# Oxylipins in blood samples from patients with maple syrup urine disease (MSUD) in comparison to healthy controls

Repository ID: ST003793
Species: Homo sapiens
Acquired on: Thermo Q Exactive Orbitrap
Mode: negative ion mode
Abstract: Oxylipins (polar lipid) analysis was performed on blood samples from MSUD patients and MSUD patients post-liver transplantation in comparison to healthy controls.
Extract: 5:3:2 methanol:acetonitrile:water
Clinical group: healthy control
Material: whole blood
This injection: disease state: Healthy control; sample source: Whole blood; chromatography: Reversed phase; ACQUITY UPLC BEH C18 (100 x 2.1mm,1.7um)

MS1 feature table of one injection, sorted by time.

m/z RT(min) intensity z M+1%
268.113 2.96 8.9e4 2 38
327.099 2.96 7.1e4 - -
567.318 2.98 2.5e5 1 32
516.294 2.98 1.5e5 1 25
179.071 2.98 7.9e4 - -
160.975 2.98 2.1e5 - -
213.149 2.99 2.5e5 1 14
524.244 2.99 1.1e5 - -
289.070 2.99 8.4e4 - -
528.264 3.00 2.7e5 - -
343.130 3.00 1.7e5 - -
263.628 3.00 1.6e5 2 41
395.206 3.00 1.1e5 - -
488.244 3.00 9.7e4 - -
165.091 3.00 8.9e4 - -
486.228 3.00 5.7e4 - -
538.223 3.00 5.4e4 - -
301.166 3.00 5.2e4 - -
453.286 3.01 2.8e5 1 28
613.359 3.01 1.1e5 1 40
407.280 3.01 9.5e4 - -
239.129 3.01 2.0e5 - -
195.138 3.01 1.5e5 - -
656.286 3.02 2.1e5 1 28
681.153 3.02 1.5e5 - -
529.267 3.02 9.3e4 - -
649.143 3.02 8.1e4 - -
397.221 3.03 2.6e5 1 20
325.202 3.03 1.4e5 - -
492.237 3.03 8.6e4 - -
498.228 3.03 7.8e4 - -
299.187 3.03 5.7e4 - -
510.284 3.03 5.3e4 - -
353.234 3.03 2.8e5 - -
474.228 3.03 1.3e5 - -
290.197 3.03 9.5e4 - -
211.133 3.03 8.7e4 - -
365.210 3.03 6.5e4 - -
672.318 3.04 2.2e5 1 37
476.244 3.04 1.6e5 1 25
251.129 3.04 3.1e5 1 15
349.202 3.04 1.3e5 - -
543.208 3.04 1.2e5 - -
311.666 3.05 1.2e5 2 40
289.106 3.06 7.2e4 - -
241.144 3.08 4.4e5 1 16
465.249 3.08 3.9e5 1 26
596.321 3.08 3.5e5 1 30
567.318 3.08 1.4e5 1 36
484.328 3.08 1.0e5 - -
297.047 3.08 5.9e4 - -
307.080 3.08 5.2e4 - -
367.159 3.08 5.0e5 1 19
295.228 3.08 1.0e5 - -
187.888 3.08 6.5e4 - -
188.951 3.08 5.2e4 - -
261.074 3.08 5.0e4 - -
327.135 3.09 2.1e5 1 22
481.046 3.09 2.0e5 1 30
160.975 3.09 1.9e5 - -
184.889 3.09 5.9e4 - -
343.130 3.09 2.0e5 1 21
579.279 3.09 8.4e4 1 33
331.177 3.10 1.0e5 - -
624.339 3.11 1.9e5 1 34
311.223 3.11 1.0e5 - -
508.268 3.12 1.6e5 1 31
256.192 3.12 6.0e4 - -
532.289 3.13 3.9e5 1 30
221.118 3.13 3.3e5 1 15
600.278 3.13 6.1e4 - -
522.261 3.13 5.8e4 - -
594.260 3.13 5.6e4 - -
369.031 3.13 5.4e4 - -
500.279 3.13 5.0e4 - -
483.062 3.13 1.5e5 - -
551.250 3.13 1.4e5 1 27
485.059 3.13 8.9e4 - -
553.266 3.14 5.3e4 - -
160.975 3.15 2.2e5 - -
630.307 3.15 2.1e5 1 36
195.102 3.15 1.2e5 - -
443.229 3.15 9.4e4 - -
304.914 3.16 2.5e5 - -
192.882 3.16 1.6e5 - -
427.216 3.16 1.2e5 1 26
295.132 3.17 2.3e5 1 14
443.156 3.18 2.5e5 1 19
180.102 3.18 2.3e5 - -
631.242 3.18 1.7e5 1 41
310.931 3.18 1.6e5 - -
223.134 3.18 9.2e4 - -
248.909 3.18 8.9e4 - -
153.091 3.18 8.3e4 - -
215.165 3.18 8.2e4 - -
294.953 3.18 7.6e4 - -
372.902 3.18 6.5e4 - -
242.943 3.19 4.6e5 - -
158.892 3.19 3.2e5 - -
241.144 3.19 3.2e5 1 14
315.182 3.19 2.2e5 1 18
129.091 3.19 1.1e5 - -
222.878 3.19 6.6e4 - -
295.109 3.19 1.8e5 - -
550.280 3.19 5.3e4 - -
255.822 3.19 5.0e4 - -
399.221 3.20 4.1e5 1 24
471.242 3.20 3.1e5 1 25
253.145 3.20 2.1e5 - -
178.979 3.20 1.2e5 - -
542.255 3.20 1.2e5 - -
159.087 3.21 5.4e4 - -
309.207 3.21 1.1e5 - -
209.154 3.21 9.5e4 - -
509.274 3.21 6.7e4 - -
193.086 3.23 8.3e4 - -
393.265 3.23 6.6e4 - -
497.276 3.23 5.9e4 - -
193.035 3.24 1.8e5 - -
239.129 3.24 1.1e5 - -
483.062 3.24 1.0e5 - -
193.883 3.24 1.0e5 - -
511.114 3.24 6.7e4 - -
175.024 3.24 6.3e4 - -
449.143 3.25 3.6e5 1 24
297.047 3.25 1.2e5 - -
439.114 3.25 6.8e4 - -
485.059 3.25 6.6e4 - -
517.131 3.25 5.7e4 - -
514.279 3.26 1.2e5 1 31
403.151 3.26 1.1e5 - -
448.308 3.27 2.1e5 1 29
417.214 3.27 1.3e5 - -
209.118 3.27 1.2e5 - -
602.312 3.27 1.1e5 1 27
652.289 3.27 9.5e4 1 36
385.239 3.27 6.6e4 - -
548.263 3.28 2.7e5 1 27
227.165 3.28 9.5e4 - -
223.134 3.28 1.1e5 - -
485.040 3.28 5.8e4 - -
203.060 3.29 2.7e5 - -
160.975 3.29 2.1e5 - -
272.959 3.29 6.5e4 - -
173.117 3.30 3.9e5 1 10
576.295 3.30 8.9e4 - -
190.882 3.32 9.2e4 - -
160.975 3.33 2.0e5 - -
397.206 3.33 1.9e5 1 23
362.970 3.33 1.4e5 - -
318.980 3.34 2.4e5 - -
566.277 3.34 1.0e5 - -
670.302 3.34 9.8e4 1 34
164.894 3.35 3.3e5 - -
309.207 3.35 9.1e4 - -
321.147 3.35 8.4e4 - -
161.893 3.36 3.3e5 - -
173.030 3.36 2.9e5 - -
288.937 3.36 2.5e5 1 16
226.966 3.36 2.3e5 - -
389.270 3.36 1.1e5 - -
190.888 3.36 9.9e4 - -
446.172 3.36 9.9e4 - -
217.112 3.36 9.3e4 - -
476.242 3.36 7.6e4 - -
295.228 3.36 7.4e4 - -
427.234 3.36 1.2e5 - -
435.275 3.36 8.0e4 - -
484.328 3.36 7.3e4 - -
378.918 3.36 6.6e4 - -
285.065 3.37 2.7e5 - -
395.244 3.37 2.1e5 - -
275.037 3.37 9.2e4 - -
253.106 3.37 7.9e4 - -
167.107 3.37 6.3e4 - -
265.144 3.37 2.1e5 - -
297.047 3.37 1.3e5 - -
307.035 3.37 6.3e4 - -
149.008 3.37 6.1e4 - -
241.039 3.37 5.4e4 - -
311.223 3.38 4.2e5 1 20
459.203 3.39 3.7e5 1 30
463.234 3.39 1.2e5 - -
301.121 3.39 7.9e4 - -
396.247 3.39 5.6e4 - -
160.975 3.39 2.0e5 - -
191.883 3.40 1.6e5 - -
532.268 3.40 1.5e5 - -
281.130 3.40 9.3e4 - -
255.631 3.42 5.0e5 2 28
255.160 3.42 3.2e5 1 17
160.975 3.42 2.0e5 - -
190.011 3.42 7.4e4 - -
534.251 3.42 5.2e4 - -
512.269 3.42 4.3e5 1 31
495.297 3.42 3.8e5 1 29
397.206 3.42 2.4e5 1 25
540.239 3.42 9.2e4 - -
499.328 3.42 6.6e4 - -
437.291 3.43 3.1e5 1 31
391.286 3.43 2.2e5 1 23
632.323 3.43 6.0e4 - -
459.273 3.43 5.2e4 - -
188.884 3.44 1.3e5 - -
283.109 3.44 1.1e5 - -
446.173 3.44 1.1e5 1 27
285.126 3.44 6.9e4 - -
465.250 3.44 5.6e4 - -
356.924 3.44 5.1e4 - -
183.138 3.45 1.1e5 - -
313.120 3.45 9.7e4 - -
580.326 3.45 8.0e4 - -
449.150 3.46 2.2e5 1 22
160.975 3.46 1.7e5 - -
295.192 3.46 1.0e5 - -
187.133 3.47 2.4e5 1 11
625.231 3.47 7.7e4 - -
270.208 3.49 1.9e5 - -
160.975 3.49 1.7e5 - -
556.326 3.49 1.2e5 1 26
493.280 3.49 6.3e4 - -
521.240 3.49 5.2e4 - -
419.206 3.49 1.0e5 - -
355.249 3.49 7.3e4 - -
191.107 3.50 3.2e5 - -
165.091 3.50 1.5e5 - -
492.274 3.50 7.9e4 - -
493.245 3.50 5.4e4 - -
325.120 3.51 9.6e4 - -
297.125 3.51 7.9e4 - -
255.160 3.52 2.4e5 1 16
321.147 3.52 1.5e5 - -
309.207 3.53 4.7e5 1 21
327.218 3.53 4.5e5 1 20
602.312 3.53 1.5e5 1 34
425.201 3.53 1.2e5 1 25
241.144 3.53 1.1e5 - -
655.242 3.53 7.0e4 - -
653.152 3.53 6.9e4 - -
608.344 3.53 6.8e4 - -
566.277 3.53 1.0e5 1 34
303.669 3.53 8.4e4 - -
491.192 3.55 1.0e5 1 29
459.203 3.55 3.7e5 1 30
211.134 3.55 2.1e5 1 15
580.326 3.55 5.8e4 - -
223.170 3.55 5.2e4 - -
197.807 3.56 5.3e4 - -
199.133 3.57 2.4e5 1 13
453.250 3.57 7.5e4 - -
325.120 3.59 8.4e4 - -
267.160 3.60 1.5e5 1 18
180.859 3.60 1.1e5 - -
176.858 3.60 5.7e4 - -
333.207 3.60 8.8e4 - -
178.858 3.60 8.4e4 - -
174.860 3.60 6.8e4 - -
212.849 3.60 6.0e4 - -
167.107 3.60 5.6e4 - -
391.286 3.61 2.6e5 1 27
329.176 3.61 1.6e5 1 24
601.323 3.61 1.0e5 - -
492.274 3.61 7.8e4 - -
357.265 3.61 7.8e4 - -
177.859 3.61 7.2e4 - -
459.273 3.62 9.6e4 - -
467.265 3.62 9.1e4 1 27
567.318 3.62 6.5e4 - -
205.159 3.62 5.8e4 - -
387.981 3.62 3.7e5 1 17
515.122 3.62 1.6e5 1 22
451.975 3.62 1.2e5 - -
453.971 3.62 7.9e4 - -
153.127 3.63 6.4e4 - -
309.207 3.64 3.5e5 1 19
239.129 3.64 2.2e5 1 17
195.138 3.64 1.1e5 - -
283.109 3.64 9.6e4 - -
234.064 3.64 8.4e4 - -
321.147 3.65 1.6e5 - -
199.170 3.65 1.4e5 - -
388.271 3.65 7.0e4 - -
604.328 3.66 1.7e5 1 30
349.202 3.66 1.2e5 1 29
602.311 3.67 1.3e5 1 30
671.273 3.67 7.5e4 1 39
491.193 3.67 5.5e4 - -
449.150 3.68 2.8e5 1 18
407.280 3.68 1.2e5 - -
453.286 3.68 1.0e5 - -
301.121 3.69 7.5e4 - -
484.284 3.69 2.3e5 1 28
584.282 3.69 1.9e5 1 38
506.265 3.69 1.8e5 1 23
578.266 3.69 1.3e5 1 25
546.278 3.69 9.6e4 - -
548.232 3.69 7.5e4 - -
562.287 3.69 7.1e4 - -
283.145 3.69 6.2e4 - -
333.171 3.69 6.1e4 - -
568.259 3.69 5.9e4 - -
346.177 3.70 1.5e5 - -
328.167 3.70 1.3e5 - -
567.318 3.70 9.4e4 1 47
371.172 3.70 1.5e5 1 18
511.234 3.70 1.5e5 1 35
227.165 3.71 4.4e5 1 15
578.310 3.71 2.0e5 1 32
421.187 3.71 1.8e5 - -
482.078 3.71 1.6e5 1 19
419.205 3.71 1.4e5 1 18
375.218 3.71 7.2e4 - -
609.236 3.71 6.6e4 - -
435.275 3.72 5.2e4 - -
449.174 3.72 2.6e5 1 28
236.105 3.72 1.8e5 - -
221.154 3.72 1.4e5 - -
279.121 3.72 1.2e5 - -
648.314 3.72 6.3e4 - -
510.073 3.73 1.4e5 1 28
361.164 3.73 1.2e5 - -
167.143 3.73 5.1e4 - -
411.239 3.74 1.3e5 1 29
201.149 3.74 1.6e5 - -
315.137 3.74 1.2e5 - -
594.224 3.74 7.4e4 - -
343.140 3.74 6.1e4 - -
536.263 3.74 5.4e4 - -
335.223 3.75 4.4e5 1 21
368.977 3.75 4.2e5 1 8
412.967 3.75 4.0e5 1 8
604.328 3.75 2.3e5 1 34
444.276 3.75 1.6e5 1 37
429.249 3.75 1.2e5 - -
403.211 3.75 7.2e4 - -
279.158 3.75 5.7e4 - -
490.258 3.76 1.7e5 1 27
328.162 3.76 1.5e5 2 44
377.234 3.76 1.0e5 - -
395.207 3.76 7.8e4 - -
297.125 3.76 8.7e4 - -
297.207 3.76 7.8e4 - -
141.127 3.76 5.3e4 - -
431.317 3.77 1.5e5 1 31
255.121 3.77 1.1e5 - -
421.222 3.77 6.5e4 - -
237.149 3.77 5.3e4 - -
426.266 3.77 5.1e4 - -
455.248 3.78 2.2e5 1 26
333.207 3.78 1.2e5 1 26
269.176 3.78 1.1e5 - -
514.258 3.78 1.0e5 - -
459.273 3.78 1.0e5 1 34
560.299 3.78 9.3e4 - -
381.227 3.78 9.2e4 - -
295.155 3.78 6.1e4 - -
247.170 3.78 5.2e4 - -
504.273 3.78 5.0e4 - -
271.095 3.79 1.5e5 - -
343.213 3.79 1.4e5 - -
159.117 3.80 2.2e5 - -
203.107 3.80 2.0e5 - -
560.262 3.80 1.1e5 - -
655.148 3.80 8.6e4 - -
155.107 3.80 5.5e4 - -
157.101 3.80 5.0e4 - -
580.326 3.80 3.6e5 1 27
532.268 3.80 3.3e5 1 30
253.144 3.80 2.1e5 1 18
323.163 3.80 1.5e5 - -
341.233 3.80 5.1e4 - -
524.088 3.81 2.8e5 1 25
584.282 3.81 2.1e5 1 27
578.310 3.81 1.9e5 1 27
506.265 3.81 1.6e5 1 25
578.265 3.81 1.2e5 1 32
562.288 3.81 1.1e5 1 36
671.273 3.81 1.0e5 1 42
225.186 3.81 9.8e4 - -
548.232 3.81 9.6e4 - -
546.279 3.81 9.0e4 - -
484.284 3.81 7.5e4 - -
414.286 3.81 7.1e4 - -
639.246 3.81 5.1e4 - -
520.304 3.81 5.4e4 - -
431.139 3.82 2.9e5 1 21
241.574 3.82 1.1e5 - -
327.135 3.82 7.6e4 - -
197.118 3.83 2.4e5 1 15
481.281 3.83 1.1e5 - -
582.342 3.83 1.1e5 1 36
209.118 3.83 9.9e4 - -
181.123 3.83 9.9e4 - -
333.171 3.83 7.1e4 - -
281.176 3.83 5.8e4 - -
213.149 3.83 2.6e5 1 14
243.196 3.83 1.4e5 - -
444.276 3.83 1.2e5 1 24
476.242 3.83 1.1e5 1 26
491.161 3.83 6.7e4 - -
